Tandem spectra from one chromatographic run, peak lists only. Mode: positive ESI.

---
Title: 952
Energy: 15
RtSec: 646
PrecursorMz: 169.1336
msms:
- [100.0222, 301]
- [109.9485, 356]
- [115.0552, 999]
- [115.8982, 301]
- [122.0602, 479]
- [128.0609, 452]
- [128.1473, 465]
- [129.0715, 342]
- [141.0733, 233]
- [145.0666, 356]
- [151.0875, 505]

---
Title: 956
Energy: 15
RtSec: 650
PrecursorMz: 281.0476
msms:
- [143.0913, 223]
- [146.8569, 200]
- [177.0871, 242]
- [180.9100, 480]
- [190.1348, 174]
- [192.9780, 185]
- [198.9190, 999]
- [201.2137, 193]
- [202.8684, 174]
- [216.9278, 187]
- [220.9587, 151]
- [223.1142, 261]
- [245.2250, 160]
- [248.9898, 713]
- [249.9875, 174]
- [250.9621, 419]
- [251.9323, 314]
- [266.9980, 350]

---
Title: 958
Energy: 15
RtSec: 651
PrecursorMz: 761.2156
msms:
- [149.0625, 140]
- [207.0307, 320]
- [221.0814, 203]
- [222.0884, 185]
- [223.0845, 138]
- [281.0491, 781]
- [282.0532, 317]
- [283.0481, 999]
- [284.0487, 198]
- [326.9652, 186]
- [341.0179, 219]
- [342.0148, 240]
- [342.0218, 227]
- [343.0133, 523]
- [344.0156, 169]
- [416.0362, 144]
- [417.0317, 157]
- [505.1060, 144]

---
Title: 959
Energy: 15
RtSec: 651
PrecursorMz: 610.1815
msms:
- [147.0662, 98]
- [207.0309, 84]
- [221.0847, 569]
- [266.9932, 242]
- [266.9999, 766]
- [268.9936, 176]
- [281.0499, 697]
- [282.0527, 131]
- [310.2035, 102]
- [326.9708, 141]
- [341.0152, 155]
- [355.0677, 999]
- [356.0669, 258]
- [357.0666, 229]
- [400.9849, 112]
- [401.9814, 120]
- [402.9740, 99]
- [465.7355, 100]

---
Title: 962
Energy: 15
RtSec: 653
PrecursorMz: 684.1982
msms:
- [147.0652, 217]
- [207.0317, 440]
- [221.0797, 151]
- [221.0843, 418]
- [266.9986, 304]
- [281.0500, 322]
- [324.9876, 153]
- [341.0162, 999]
- [342.0166, 352]
- [343.0135, 202]
- [355.0684, 367]
- [356.0661, 111]
- [400.9831, 125]
- [401.9831, 84]
- [429.0873, 530]
- [430.0875, 236]
- [431.0838, 220]
- [684.1953, 205]

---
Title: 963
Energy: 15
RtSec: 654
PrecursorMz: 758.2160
msms:
- [147.0657, 263]
- [149.0450, 100]
- [207.0328, 212]
- [221.0831, 268]
- [266.9979, 149]
- [281.0500, 999]
- [282.0510, 252]
- [283.0472, 202]
- [324.9865, 87]
- [326.9649, 167]
- [341.0165, 462]
- [342.0167, 127]
- [343.0182, 79]
- [355.0677, 185]
- [415.0324, 155]
- [429.0803, 105]
- [503.1029, 129]
- [758.2172, 165]

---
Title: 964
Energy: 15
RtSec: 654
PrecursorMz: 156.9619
msms:
- [100.0200, 360]
- [107.0393, 304]
- [127.0530, 232]
- [138.9511, 999]
- [141.0723, 434]

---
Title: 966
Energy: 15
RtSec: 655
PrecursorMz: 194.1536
msms:
- [102.0454, 68]
- [106.9603, 65]
- [107.0465, 126]
- [108.0508, 188]
- [120.9395, 123]
- [121.0309, 97]
- [124.1142, 88]
- [135.0444, 77]
- [136.1142, 145]
- [137.0825, 91]
- [138.9510, 999]
- [147.0811, 66]
- [156.9625, 967]
- [157.0256, 143]
- [160.0716, 94]
- [164.1041, 139]
- [179.2144, 128]
- [187.1255, 128]

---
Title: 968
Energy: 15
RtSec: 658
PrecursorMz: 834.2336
msms:
- [147.0655, 246]
- [149.0446, 178]
- [207.0325, 407]
- [221.0850, 581]
- [266.9994, 381]
- [268.9958, 154]
- [281.0501, 798]
- [282.0513, 468]
- [283.0452, 394]
- [341.0148, 197]
- [355.0676, 999]
- [356.0692, 695]
- [357.0658, 597]
- [358.0665, 177]
- [415.0392, 146]
- [416.0377, 170]
- [429.0857, 315]
- [834.2282, 175]

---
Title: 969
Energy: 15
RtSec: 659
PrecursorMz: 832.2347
msms:
- [147.0655, 156]
- [207.0316, 123]
- [221.0833, 333]
- [222.0840, 141]
- [266.9982, 370]
- [281.0498, 827]
- [282.0504, 175]
- [283.0488, 120]
- [341.0156, 326]
- [343.0147, 115]
- [355.0628, 337]
- [355.0696, 999]
- [356.0695, 261]
- [357.0610, 88]
- [357.0689, 88]
- [400.9807, 137]
- [429.0841, 108]
- [832.2341, 190]

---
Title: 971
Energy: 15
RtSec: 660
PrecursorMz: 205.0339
msms:
- [122.9548, 88]
- [136.0780, 155]
- [137.0743, 90]
- [144.9753, 80]
- [151.1007, 191]
- [162.0893, 204]
- [163.1016, 115]
- [165.0814, 117]
- [173.0210, 77]
- [176.0727, 112]
- [176.1026, 139]
- [177.0717, 95]
- [177.1199, 132]
- [178.1225, 571]
- [189.1393, 80]
- [192.1376, 999]
- [193.1440, 580]
- [194.1494, 73]

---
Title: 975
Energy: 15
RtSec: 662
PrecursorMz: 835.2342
msms:
- [147.0668, 267]
- [221.0835, 439]
- [222.0830, 280]
- [223.0768, 169]
- [266.9994, 337]
- [267.9955, 176]
- [268.9977, 169]
- [281.0513, 887]
- [282.0516, 389]
- [283.0466, 569]
- [341.0177, 368]
- [343.0155, 300]
- [355.0700, 999]
- [356.0685, 627]
- [357.0622, 390]
- [357.0700, 317]
- [358.0642, 233]
- [835.2346, 234]

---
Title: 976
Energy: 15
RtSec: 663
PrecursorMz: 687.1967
msms:
- [207.0361, 259]
- [209.0281, 233]
- [221.0824, 442]
- [268.9951, 570]
- [325.9844, 384]
- [341.0131, 678]
- [342.0156, 462]
- [343.0099, 999]
- [343.0179, 388]
- [344.0169, 427]
- [356.0710, 303]
- [357.0622, 335]
- [400.9823, 229]
- [410.4957, 233]
- [431.0769, 261]
- [431.0862, 519]
- [432.0880, 378]
- [687.2039, 303]

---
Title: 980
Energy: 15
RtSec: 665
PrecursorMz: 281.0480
msms:
- [107.0845, 102]
- [110.0472, 100]
- [134.0980, 139]
- [152.0318, 146]
- [168.8135, 121]
- [178.9627, 202]
- [182.9234, 121]
- [188.1418, 158]
- [192.1750, 112]
- [198.9173, 999]
- [200.9152, 260]
- [206.9991, 128]
- [218.9231, 132]
- [248.9866, 194]
- [249.9188, 151]
- [250.9690, 100]
- [265.1983, 105]
- [273.3006, 184]

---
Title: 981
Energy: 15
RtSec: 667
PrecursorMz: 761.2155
msms:
- [147.0668, 374]
- [148.0649, 147]
- [207.0323, 218]
- [221.0822, 303]
- [222.0860, 315]
- [281.0512, 999]
- [282.0511, 625]
- [283.0475, 603]
- [284.0453, 175]
- [328.9617, 177]
- [341.0164, 560]
- [342.0216, 148]
- [343.0176, 207]
- [355.0702, 145]
- [356.0663, 303]
- [382.7874, 159]
- [416.0332, 157]
- [417.0366, 212]

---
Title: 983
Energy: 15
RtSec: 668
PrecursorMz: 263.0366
msms:
- [106.9820, 999]
- [109.0834, 482]
- [121.1035, 482]
- [132.0829, 844]
- [135.0665, 500]
- [155.0840, 431]
- [156.0545, 498]
- [164.1033, 430]
- [167.1183, 413]
- [174.1264, 620]
- [190.1245, 431]
- [192.0778, 482]
- [192.1751, 482]
- [207.1864, 740]
- [219.1360, 431]
- [219.1872, 448]
- [221.1642, 879]
- [247.0147, 586]

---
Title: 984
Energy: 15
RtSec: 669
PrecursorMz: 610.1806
msms:
- [147.0663, 270]
- [149.0430, 326]
- [221.0844, 999]
- [266.9983, 775]
- [267.9978, 227]
- [268.9973, 201]
- [281.0466, 575]
- [281.0531, 300]
- [282.0514, 348]
- [283.0493, 229]
- [285.0080, 230]
- [286.0016, 165]
- [355.0701, 828]
- [356.0682, 791]
- [357.0676, 289]
- [400.9762, 132]
- [400.9857, 272]
- [402.9839, 269]

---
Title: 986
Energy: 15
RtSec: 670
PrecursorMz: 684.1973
msms:
- [147.0655, 252]
- [207.0313, 317]
- [208.0332, 87]
- [221.0833, 315]
- [266.9994, 313]
- [268.0004, 87]
- [281.0507, 136]
- [324.9844, 157]
- [341.0163, 999]
- [342.0142, 438]
- [343.0126, 197]
- [355.0673, 306]
- [356.0667, 171]
- [359.0243, 101]
- [400.9818, 105]
- [429.0863, 406]
- [430.0875, 207]
- [684.2000, 126]

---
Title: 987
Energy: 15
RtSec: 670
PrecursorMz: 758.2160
msms:
- [147.0656, 236]
- [149.0439, 69]
- [207.0328, 167]
- [221.0838, 300]
- [266.9984, 91]
- [281.0503, 999]
- [282.0499, 242]
- [283.0479, 159]
- [324.9825, 84]
- [326.9662, 100]
- [341.0165, 473]
- [342.0184, 109]
- [355.0675, 148]
- [356.0690, 70]
- [415.0336, 150]
- [429.0870, 145]
- [503.1057, 171]
- [758.2167, 204]

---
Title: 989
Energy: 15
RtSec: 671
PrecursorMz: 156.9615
msms:
- [103.0546, 806]
- [111.0560, 806]
- [112.0816, 902]
- [115.0528, 731]
- [128.0621, 999]
- [129.0718, 902]
- [137.9689, 612]
- [138.9501, 580]
- [144.0781, 806]

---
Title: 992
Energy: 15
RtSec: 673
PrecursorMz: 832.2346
msms:
- [147.0656, 98]
- [207.0308, 225]
- [221.0843, 450]
- [222.0835, 88]
- [266.9986, 224]
- [281.0495, 723]
- [282.0508, 223]
- [326.9633, 92]
- [341.0160, 329]
- [342.0173, 91]
- [355.0682, 999]
- [356.0672, 336]
- [357.0631, 170]
- [400.9845, 69]
- [401.9777, 63]
- [415.0363, 93]
- [429.0864, 145]
- [832.2333, 141]

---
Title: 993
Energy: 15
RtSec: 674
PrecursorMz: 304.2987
msms:
- [143.0886, 159]
- [166.9268, 142]
- [182.9230, 756]
- [212.2392, 776]
- [213.2392, 346]
- [222.1336, 150]
- [222.9532, 653]
- [222.9610, 248]
- [224.8709, 163]
- [230.1121, 146]
- [246.1566, 155]
- [262.1807, 232]
- [272.1605, 248]
- [287.2160, 159]
- [290.1754, 301]
- [293.0951, 325]
- [304.2946, 999]
- [304.3014, 361]

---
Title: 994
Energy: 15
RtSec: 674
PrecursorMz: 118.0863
msms:
- [100.1128, 999]
- [113.1792, 390]

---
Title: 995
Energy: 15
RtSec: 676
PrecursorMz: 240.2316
msms:
- [115.0176, 464]
- [122.9572, 786]
- [130.0770, 440]
- [136.1057, 693]
- [138.9510, 999]
- [139.0825, 546]
- [139.1230, 426]
- [155.0133, 372]
- [159.0658, 440]
- [173.0783, 493]
- [178.0720, 346]
- [183.0743, 363]
- [184.0941, 453]
- [190.0745, 480]
- [192.9752, 553]
- [196.0211, 546]
- [199.1207, 360]
- [208.1674, 373]

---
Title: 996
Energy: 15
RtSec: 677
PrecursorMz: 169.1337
msms:
- [104.9438, 225]
- [123.9542, 494]
- [140.9653, 236]
- [153.0867, 999]
- [169.1360, 707]

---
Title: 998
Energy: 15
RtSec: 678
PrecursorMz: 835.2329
msms:
- [147.0675, 172]
- [207.0319, 214]
- [221.0848, 531]
- [223.0799, 283]
- [268.0019, 271]
- [269.9964, 181]
- [281.0468, 653]
- [281.0540, 195]
- [283.0482, 499]
- [341.0170, 276]
- [343.0140, 285]
- [355.0669, 999]
- [356.0614, 282]
- [356.0699, 416]
- [357.0628, 537]
- [357.0704, 645]
- [531.2960, 180]
- [835.2393, 285]

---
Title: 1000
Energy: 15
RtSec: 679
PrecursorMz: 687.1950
msms:
- [147.0656, 396]
- [207.0301, 196]
- [221.0807, 287]
- [223.0787, 440]
- [266.9990, 299]
- [268.9945, 496]
- [281.0492, 310]
- [341.0166, 741]
- [342.0102, 194]
- [342.0198, 261]
- [343.0149, 921]
- [344.0177, 301]
- [356.0703, 273]
- [357.0690, 210]
- [431.0850, 999]
- [432.0912, 212]
- [495.4205, 298]
- [687.1907, 223]

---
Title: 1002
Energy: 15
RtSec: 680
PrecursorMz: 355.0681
msms:
- [141.0733, 673]
- [159.0307, 315]
- [192.1194, 326]
- [192.9747, 315]
- [202.1323, 379]
- [206.9963, 347]
- [220.0758, 558]
- [226.1816, 326]
- [233.1220, 379]
- [250.9697, 999]
- [251.1420, 400]
- [267.0010, 701]
- [296.2923, 353]
- [296.2982, 435]
- [324.9879, 736]
- [328.2135, 747]
- [341.0202, 315]
- [341.1118, 315]

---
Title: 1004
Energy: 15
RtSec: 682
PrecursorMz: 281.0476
msms:
- [100.0314, 150]
- [101.8799, 103]
- [141.0346, 97]
- [143.0291, 95]
- [171.0919, 144]
- [178.9660, 220]
- [182.9239, 163]
- [198.9178, 999]
- [199.9136, 97]
- [216.9300, 138]
- [219.7711, 163]
- [225.9302, 110]
- [238.1597, 144]
- [245.0239, 99]
- [248.9872, 129]
- [250.9659, 165]
- [265.0212, 163]
- [271.9477, 140]

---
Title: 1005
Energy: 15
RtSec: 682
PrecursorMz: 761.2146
msms:
- [147.0672, 202]
- [207.0296, 220]
- [221.0816, 194]
- [268.9933, 193]
- [281.0505, 999]
- [282.0480, 498]
- [283.0478, 678]
- [284.0509, 168]
- [299.0614, 148]
- [326.9632, 152]
- [328.9616, 214]
- [341.0161, 302]
- [343.0089, 157]
- [343.0181, 213]
- [355.0672, 153]
- [357.0672, 251]
- [430.0891, 147]
- [761.2212, 250]

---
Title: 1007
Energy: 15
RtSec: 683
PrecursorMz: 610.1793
msms:
- [147.0638, 316]
- [186.8215, 105]
- [221.0841, 473]
- [222.0846, 204]
- [266.9935, 419]
- [266.9985, 527]
- [267.9978, 161]
- [268.0068, 130]
- [281.0484, 631]
- [281.0572, 206]
- [282.0500, 181]
- [355.0613, 234]
- [355.0703, 999]
- [356.0686, 688]
- [357.0646, 195]
- [385.8337, 102]
- [400.9816, 291]
- [602.2638, 102]

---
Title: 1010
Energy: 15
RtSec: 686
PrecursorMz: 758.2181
msms:
- [147.0659, 214]
- [149.0460, 127]
- [207.0316, 244]
- [221.0840, 234]
- [266.9984, 99]
- [281.0507, 999]
- [282.0511, 235]
- [283.0487, 159]
- [326.9643, 158]
- [341.0158, 396]
- [342.0179, 145]
- [355.0681, 202]
- [415.0333, 142]
- [429.0858, 141]
- [430.0905, 74]
- [503.1052, 115]
- [504.1063, 118]
- [758.2186, 114]

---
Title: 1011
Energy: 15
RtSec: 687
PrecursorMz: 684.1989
msms:
- [147.0664, 276]
- [207.0313, 285]
- [221.0844, 497]
- [222.0856, 69]
- [225.0408, 68]
- [267.0000, 281]
- [281.0517, 281]
- [341.0167, 999]
- [342.0179, 322]
- [343.0150, 231]
- [355.0671, 274]
- [356.0711, 135]
- [400.9862, 96]
- [429.0860, 499]
- [430.0895, 152]
- [431.0820, 98]
- [432.0870, 65]
- [684.2000, 83]

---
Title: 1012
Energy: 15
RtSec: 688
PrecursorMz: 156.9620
msms:
- [110.0750, 534]
- [115.0435, 620]
- [122.9577, 697]
- [144.0809, 999]

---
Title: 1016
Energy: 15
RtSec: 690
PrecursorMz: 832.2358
msms:
- [147.0659, 247]
- [207.0304, 180]
- [221.0841, 485]
- [222.0844, 93]
- [266.9995, 214]
- [281.0512, 789]
- [282.0519, 204]
- [283.0477, 91]
- [341.0149, 270]
- [342.0146, 104]
- [355.0689, 999]
- [356.0688, 337]
- [357.0659, 163]
- [400.9831, 97]
- [415.0363, 143]
- [429.0904, 117]
- [832.2312, 161]
- [832.2474, 124]

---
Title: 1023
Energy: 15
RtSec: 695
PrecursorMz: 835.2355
msms:
- [221.0834, 543]
- [222.0821, 191]
- [266.9965, 431]
- [268.0011, 202]
- [268.9935, 305]
- [281.0527, 714]
- [282.0482, 261]
- [282.0549, 231]
- [283.0437, 221]
- [283.0513, 560]
- [342.0169, 475]
- [343.0167, 336]
- [355.0705, 999]
- [356.0680, 751]
- [356.0746, 258]
- [357.0673, 843]
- [358.0643, 302]
- [835.2319, 575]

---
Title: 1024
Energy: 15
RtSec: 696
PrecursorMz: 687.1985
msms:
- [147.0638, 146]
- [207.0315, 333]
- [221.0842, 280]
- [223.0798, 313]
- [268.9903, 184]
- [269.0034, 164]
- [281.0482, 263]
- [341.0132, 264]
- [342.0136, 553]
- [343.0169, 999]
- [344.0173, 174]
- [355.0702, 344]
- [357.0665, 285]
- [402.9731, 151]
- [402.9832, 176]
- [429.0887, 139]
- [431.0792, 622]
- [431.0910, 280]

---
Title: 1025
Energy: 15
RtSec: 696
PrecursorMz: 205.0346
msms:
- [121.0868, 59]
- [126.9673, 70]
- [136.9731, 56]
- [149.0848, 111]
- [161.0922, 64]
- [162.0921, 85]
- [174.0637, 54]
- [176.0704, 140]
- [176.1049, 169]
- [176.1101, 83]
- [177.1197, 344]
- [178.1227, 403]
- [179.1238, 85]
- [181.0033, 54]
- [181.9974, 67]
- [192.1386, 999]
- [193.1474, 541]
- [194.1454, 87]

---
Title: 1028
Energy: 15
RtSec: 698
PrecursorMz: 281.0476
msms:
- [115.9515, 122]
- [118.0637, 97]
- [126.0684, 145]
- [127.9193, 122]
- [131.0803, 116]
- [138.1233, 112]
- [144.9879, 139]
- [145.0894, 218]
- [155.0918, 99]
- [178.9699, 99]
- [195.0002, 162]
- [197.9330, 181]
- [198.9185, 999]
- [199.9164, 234]
- [216.9313, 404]
- [239.0446, 126]
- [239.3028, 126]
- [266.9985, 128]

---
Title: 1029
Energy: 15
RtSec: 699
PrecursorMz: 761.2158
msms:
- [147.0646, 316]
- [207.0309, 214]
- [221.0835, 270]
- [266.9987, 142]
- [281.0511, 999]
- [282.0516, 720]
- [283.0479, 528]
- [284.0492, 170]
- [341.0177, 538]
- [342.0188, 258]
- [343.0109, 341]
- [343.0207, 151]
- [344.0185, 193]
- [355.0660, 126]
- [357.0660, 199]
- [415.0368, 131]
- [505.1026, 185]
- [761.2231, 234]

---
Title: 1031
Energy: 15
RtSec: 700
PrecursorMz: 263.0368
msms:
- [118.0503, 775]
- [125.0583, 551]
- [138.9529, 689]
- [139.0523, 500]
- [148.0784, 672]
- [149.1347, 551]
- [158.0925, 672]
- [161.1084, 999]
- [173.0237, 568]
- [175.0984, 517]
- [177.0883, 465]
- [178.9644, 879]
- [186.0755, 603]
- [191.0030, 448]
- [200.9318, 448]
- [206.1269, 999]
- [235.0856, 689]
- [258.7179, 706]

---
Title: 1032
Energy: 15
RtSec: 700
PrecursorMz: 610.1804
msms:
- [147.0645, 270]
- [149.0448, 179]
- [221.0810, 340]
- [265.0207, 181]
- [266.9977, 999]
- [267.9991, 278]
- [281.0467, 280]
- [281.0529, 488]
- [326.9608, 263]
- [355.0634, 375]
- [355.0710, 812]
- [356.0649, 435]
- [356.0755, 146]
- [357.0625, 187]
- [357.0705, 230]
- [400.9808, 349]
- [401.9806, 146]
- [490.6869, 184]

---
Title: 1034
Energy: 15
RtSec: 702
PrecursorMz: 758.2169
msms:
- [147.0651, 244]
- [207.0323, 217]
- [221.0844, 265]
- [266.9979, 117]
- [281.0506, 999]
- [282.0469, 128]
- [282.0546, 80]
- [283.0473, 152]
- [326.9653, 163]
- [341.0159, 506]
- [342.0156, 132]
- [343.0137, 78]
- [355.0674, 158]
- [356.0680, 103]
- [415.0339, 134]
- [429.0863, 151]
- [503.1066, 109]
- [758.2172, 110]

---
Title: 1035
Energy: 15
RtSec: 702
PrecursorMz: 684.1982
msms:
- [147.0659, 100]
- [207.0318, 409]
- [221.0842, 395]
- [222.0833, 127]
- [266.9992, 459]
- [267.9996, 103]
- [281.0497, 280]
- [341.0167, 999]
- [342.0162, 277]
- [343.0160, 220]
- [355.0701, 304]
- [400.9807, 121]
- [400.9897, 113]
- [401.9841, 100]
- [429.0865, 562]
- [430.0819, 129]
- [431.0847, 128]
- [684.2040, 136]

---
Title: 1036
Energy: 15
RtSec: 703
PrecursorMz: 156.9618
msms:
- [128.0602, 999]
- [129.0116, 509]
- [140.9634, 607]
- [144.0838, 627]
- [155.0283, 568]
- [156.9607, 842]

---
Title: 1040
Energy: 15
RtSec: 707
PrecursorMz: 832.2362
msms:
- [147.0655, 178]
- [207.0324, 160]
- [221.0840, 315]
- [222.0831, 139]
- [266.9987, 267]
- [267.9970, 94]
- [281.0506, 672]
- [282.0504, 134]
- [283.0491, 116]
- [326.9655, 97]
- [341.0156, 259]
- [355.0699, 999]
- [356.0653, 195]
- [356.0743, 114]
- [357.0682, 133]
- [429.0849, 97]
- [503.1050, 92]
- [832.2433, 118]

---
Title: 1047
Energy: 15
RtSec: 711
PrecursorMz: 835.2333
msms:
- [147.0645, 208]
- [221.0826, 308]
- [222.0829, 147]
- [266.9982, 209]
- [268.9922, 254]
- [281.0506, 999]
- [282.0516, 190]
- [283.0483, 409]
- [328.9621, 155]
- [341.0183, 286]
- [343.0103, 182]
- [355.0692, 936]
- [356.0717, 464]
- [357.0663, 649]
- [358.0764, 192]
- [402.9782, 187]
- [430.0886, 173]
- [835.2321, 217]

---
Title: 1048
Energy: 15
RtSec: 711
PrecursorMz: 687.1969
msms:
- [207.0317, 586]
- [208.0336, 339]
- [222.0853, 410]
- [266.9994, 542]
- [267.9980, 277]
- [268.9949, 745]
- [283.0500, 532]
- [341.0114, 546]
- [342.0152, 625]
- [343.0157, 999]
- [344.0158, 310]
- [357.0652, 348]
- [400.9817, 347]
- [429.0894, 306]
- [431.0749, 397]
- [431.0865, 275]
- [432.0777, 271]
- [640.7606, 300]

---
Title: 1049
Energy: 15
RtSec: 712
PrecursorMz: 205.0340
msms:
- [109.0637, 129]
- [136.0746, 113]
- [140.0209, 119]
- [148.0765, 94]
- [151.0978, 89]
- [152.1074, 120]
- [162.0908, 219]
- [163.0978, 110]
- [176.0713, 117]
- [176.1070, 173]
- [177.0021, 76]
- [177.1164, 153]
- [178.1206, 146]
- [178.1255, 208]
- [188.1164, 64]
- [192.1383, 999]
- [193.1430, 354]
- [194.1485, 129]

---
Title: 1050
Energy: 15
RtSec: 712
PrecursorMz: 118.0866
msms:
- [118.0899, 999]

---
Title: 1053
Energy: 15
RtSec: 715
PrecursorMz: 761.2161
msms:
- [147.0665, 323]
- [149.0454, 244]
- [207.0293, 344]
- [208.0310, 217]
- [209.0307, 221]
- [221.0823, 189]
- [266.9967, 267]
- [281.0507, 999]
- [282.0452, 299]
- [282.0547, 559]
- [283.0468, 954]
- [326.9653, 191]
- [341.0166, 207]
- [343.0106, 265]
- [356.0713, 240]
- [357.0669, 221]
- [431.0837, 249]
- [761.2120, 298]

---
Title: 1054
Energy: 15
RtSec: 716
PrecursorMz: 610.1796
msms:
- [148.0646, 74]
- [149.0443, 88]
- [221.0818, 546]
- [221.0887, 163]
- [267.0007, 303]
- [281.0431, 157]
- [281.0497, 593]
- [282.0488, 149]
- [282.0540, 87]
- [296.1714, 74]
- [313.2754, 101]
- [326.9620, 147]
- [355.0683, 999]
- [356.0674, 602]
- [357.0691, 80]
- [400.9827, 212]
- [417.0257, 73]
- [476.1755, 79]

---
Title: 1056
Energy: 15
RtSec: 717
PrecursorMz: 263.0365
msms:
- [118.0336, 655]
- [125.0580, 459]
- [149.0982, 573]
- [159.0419, 472]
- [162.9825, 688]
- [170.1155, 524]
- [187.0838, 590]
- [187.0986, 590]
- [189.0533, 557]
- [194.1296, 524]
- [202.1587, 442]
- [207.1090, 475]
- [218.9924, 655]
- [222.9383, 999]
- [236.0828, 557]
- [250.1262, 475]
- [250.9678, 704]
- [252.1418, 573]

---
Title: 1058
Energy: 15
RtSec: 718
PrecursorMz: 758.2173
msms:
- [147.0644, 208]
- [149.0456, 86]
- [207.0313, 118]
- [221.0832, 322]
- [266.9982, 139]
- [281.0500, 999]
- [282.0464, 126]
- [282.0559, 154]
- [283.0474, 155]
- [326.9640, 144]
- [341.0156, 437]
- [342.0184, 119]
- [343.0141, 81]
- [355.0673, 146]
- [415.0359, 120]
- [429.0854, 140]
- [503.1075, 156]
- [758.2166, 203]

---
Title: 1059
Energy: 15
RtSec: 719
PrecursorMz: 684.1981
msms:
- [147.0650, 223]
- [149.0444, 101]
- [207.0280, 104]
- [207.0329, 299]
- [221.0843, 435]
- [222.0846, 120]
- [266.9969, 274]
- [281.0509, 243]
- [341.0156, 999]
- [342.0176, 304]
- [343.0132, 196]
- [355.0679, 354]
- [356.0732, 114]
- [357.0687, 142]
- [429.0800, 143]
- [429.0895, 337]
- [430.0888, 207]
- [431.0814, 97]

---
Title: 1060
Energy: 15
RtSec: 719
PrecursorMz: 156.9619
msms:
- [133.0669, 999]
- [135.1447, 314]
- [139.0317, 351]
- [143.0756, 532]

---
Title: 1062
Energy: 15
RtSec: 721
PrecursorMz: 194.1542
msms:
- [107.0484, 122]
- [108.0798, 110]
- [110.0966, 97]
- [120.0251, 77]
- [135.0444, 50]
- [137.0852, 171]
- [137.9659, 81]
- [138.9523, 999]
- [140.9681, 39]
- [143.8294, 46]
- [146.0950, 50]
- [152.0265, 64]
- [152.0643, 41]
- [156.9624, 373]
- [174.9699, 56]
- [178.1227, 97]
- [179.1263, 39]
- [180.0888, 66]

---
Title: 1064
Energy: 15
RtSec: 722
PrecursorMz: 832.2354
msms:
- [147.0645, 206]
- [149.0443, 90]
- [207.0310, 249]
- [221.0845, 452]
- [222.0835, 132]
- [266.9982, 320]
- [281.0499, 908]
- [282.0509, 290]
- [283.0488, 100]
- [326.9658, 115]
- [341.0178, 283]
- [355.0677, 999]
- [356.0686, 316]
- [357.0652, 244]
- [400.9829, 150]
- [415.0340, 98]
- [429.0874, 112]
- [832.2344, 256]

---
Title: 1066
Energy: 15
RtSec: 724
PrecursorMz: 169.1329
msms:
- [104.9450, 999]
- [104.9488, 769]
- [116.8602, 945]
- [122.9561, 405]
- [126.0746, 621]
- [136.0202, 972]
- [143.0583, 405]
- [169.1331, 405]

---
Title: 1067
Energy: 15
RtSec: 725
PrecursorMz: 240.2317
msms:
- [110.0839, 337]
- [121.0397, 337]
- [121.0674, 389]
- [121.1035, 688]
- [138.9522, 999]
- [140.9529, 337]
- [156.9599, 398]
- [156.9647, 523]
- [169.0016, 688]
- [171.1143, 389]
- [175.0803, 675]
- [176.0583, 415]
- [176.9995, 376]
- [180.9968, 441]
- [189.0732, 402]
- [198.1135, 506]
- [214.1229, 363]
- [240.2308, 661]

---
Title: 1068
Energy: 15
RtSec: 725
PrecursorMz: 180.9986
msms:
- [111.0558, 510]
- [122.9573, 422]
- [135.0887, 710]
- [137.0699, 349]
- [140.9487, 732]
- [148.0192, 466]
- [154.0658, 799]
- [164.1003, 510]
- [167.1467, 333]
- [174.9726, 685]
- [178.0496, 888]
- [179.0609, 999]

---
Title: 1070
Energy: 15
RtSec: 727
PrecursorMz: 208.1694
msms:
- [122.9534, 127]
- [122.9579, 199]
- [123.0689, 150]
- [138.0798, 176]
- [138.8627, 118]
- [139.9048, 171]
- [140.9677, 107]
- [142.1376, 122]
- [158.9536, 163]
- [162.0887, 107]
- [162.0932, 117]
- [163.0524, 160]
- [171.7984, 113]
- [176.1097, 188]
- [178.1215, 332]
- [192.1367, 889]
- [193.1454, 999]
- [208.1706, 542]

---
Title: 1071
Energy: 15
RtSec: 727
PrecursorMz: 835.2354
msms:
- [149.0472, 208]
- [221.0845, 565]
- [222.0806, 272]
- [223.0812, 223]
- [266.9967, 206]
- [267.9969, 237]
- [281.0498, 376]
- [282.0523, 489]
- [283.0476, 656]
- [341.0169, 225]
- [342.0195, 207]
- [355.0687, 999]
- [356.0695, 633]
- [357.0667, 928]
- [358.0627, 249]
- [663.6147, 218]
- [715.6477, 189]
- [835.2358, 285]

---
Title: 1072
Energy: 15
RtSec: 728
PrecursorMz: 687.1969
msms:
- [147.0656, 261]
- [207.0329, 463]
- [208.0319, 387]
- [209.0294, 302]
- [221.0824, 529]
- [222.0890, 322]
- [223.0818, 400]
- [268.9953, 261]
- [283.0485, 487]
- [326.9870, 278]
- [341.0138, 564]
- [342.0127, 673]
- [343.0154, 999]
- [356.0685, 627]
- [357.0660, 559]
- [429.0827, 278]
- [431.0863, 782]
- [432.0778, 295]

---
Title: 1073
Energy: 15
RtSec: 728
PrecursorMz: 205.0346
msms:
- [122.0587, 72]
- [130.9990, 53]
- [133.1066, 54]
- [144.0792, 46]
- [146.0611, 58]
- [150.0658, 69]
- [150.0900, 90]
- [150.1251, 58]
- [162.0872, 161]
- [162.0936, 89]
- [165.1156, 59]
- [177.1115, 114]
- [178.1217, 363]
- [190.0871, 66]
- [192.1382, 999]
- [192.1447, 139]
- [193.1456, 414]
- [193.1671, 58]

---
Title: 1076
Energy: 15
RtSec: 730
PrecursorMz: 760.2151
msms:
- [147.0655, 513]
- [207.0325, 244]
- [221.0845, 269]
- [222.0875, 135]
- [223.0813, 125]
- [266.9992, 178]
- [281.0496, 999]
- [282.0502, 554]
- [283.0465, 461]
- [283.0528, 125]
- [326.9636, 114]
- [341.0163, 352]
- [342.0163, 287]
- [343.0137, 383]
- [417.0282, 122]
- [430.0837, 140]
- [505.0984, 118]
- [760.2123, 260]

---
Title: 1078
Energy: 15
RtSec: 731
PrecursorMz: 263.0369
msms:
- [106.0660, 500]
- [112.0370, 433]
- [117.0564, 899]
- [143.0704, 616]
- [164.1431, 583]
- [175.0738, 549]
- [178.9643, 549]
- [190.0974, 699]
- [202.9099, 999]
- [206.1542, 565]
- [218.1212, 566]
- [218.1536, 549]
- [218.1887, 546]
- [220.1117, 450]
- [221.1602, 533]
- [235.1925, 516]
- [248.0112, 566]
- [251.2786, 500]

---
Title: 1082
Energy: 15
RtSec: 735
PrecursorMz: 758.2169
msms:
- [147.0660, 164]
- [207.0331, 165]
- [221.0848, 210]
- [281.0500, 999]
- [282.0482, 119]
- [283.0442, 67]
- [283.0510, 69]
- [324.9869, 76]
- [326.9656, 230]
- [341.0165, 380]
- [342.0159, 152]
- [355.0668, 158]
- [355.0728, 84]
- [415.0367, 184]
- [416.0370, 98]
- [429.0872, 151]
- [503.1053, 118]
- [758.2194, 115]

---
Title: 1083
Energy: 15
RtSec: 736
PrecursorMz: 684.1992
msms:
- [147.0656, 183]
- [207.0325, 354]
- [221.0836, 283]
- [225.0417, 106]
- [266.9972, 317]
- [281.0498, 241]
- [324.9846, 278]
- [341.0163, 999]
- [342.0183, 340]
- [343.0141, 190]
- [355.0688, 409]
- [356.0739, 111]
- [400.9838, 140]
- [429.0854, 588]
- [430.0806, 98]
- [430.0876, 276]
- [431.0826, 203]
- [684.1905, 97]

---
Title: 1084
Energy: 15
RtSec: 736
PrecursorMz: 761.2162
msms:
- [147.0655, 416]
- [149.0650, 186]
- [207.0321, 250]
- [208.0327, 249]
- [221.0830, 418]
- [281.0495, 999]
- [282.0506, 540]
- [283.0507, 634]
- [341.0178, 274]
- [343.0079, 284]
- [343.0162, 393]
- [355.0679, 300]
- [356.0747, 156]
- [415.0344, 157]
- [417.0369, 260]
- [505.1003, 222]
- [761.2085, 198]
- [761.2272, 160]

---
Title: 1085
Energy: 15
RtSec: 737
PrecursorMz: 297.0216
msms:
- [108.0455, 314]
- [118.0707, 306]
- [140.0727, 490]
- [158.0562, 459]
- [189.1033, 345]
- [193.1763, 321]
- [198.9194, 406]
- [200.9328, 594]
- [221.0121, 513]
- [234.1885, 574]
- [253.1736, 436]
- [253.1917, 305]
- [265.0894, 375]
- [267.0326, 363]
- [280.2636, 390]
- [281.0471, 662]
- [281.0531, 999]
- [283.0286, 375]

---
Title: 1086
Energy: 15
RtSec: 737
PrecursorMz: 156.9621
msms:
- [118.0402, 468]
- [124.0969, 999]
- [139.0293, 749]
- [145.0625, 968]

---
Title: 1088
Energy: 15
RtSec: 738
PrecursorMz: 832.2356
msms:
- [147.0638, 133]
- [147.0691, 94]
- [207.0323, 222]
- [221.0852, 392]
- [266.9988, 247]
- [267.9991, 93]
- [281.0502, 852]
- [282.0525, 189]
- [283.0478, 118]
- [326.9623, 123]
- [341.0143, 228]
- [355.0684, 999]
- [356.0702, 357]
- [357.0659, 215]
- [400.9793, 144]
- [415.0399, 95]
- [429.0874, 119]
- [832.2414, 243]

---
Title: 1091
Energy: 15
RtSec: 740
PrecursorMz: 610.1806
msms:
- [221.0822, 326]
- [248.9902, 98]
- [266.9997, 999]
- [267.9994, 186]
- [281.0433, 119]
- [281.0500, 516]
- [299.0596, 78]
- [326.9652, 118]
- [355.0681, 964]
- [356.0673, 352]
- [357.0547, 75]
- [357.0680, 277]
- [400.9879, 69]
- [401.9799, 147]
- [451.9707, 74]
- [464.7131, 163]
- [484.8737, 74]
- [610.1738, 109]

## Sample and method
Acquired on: Waters SYNAPT G2-S
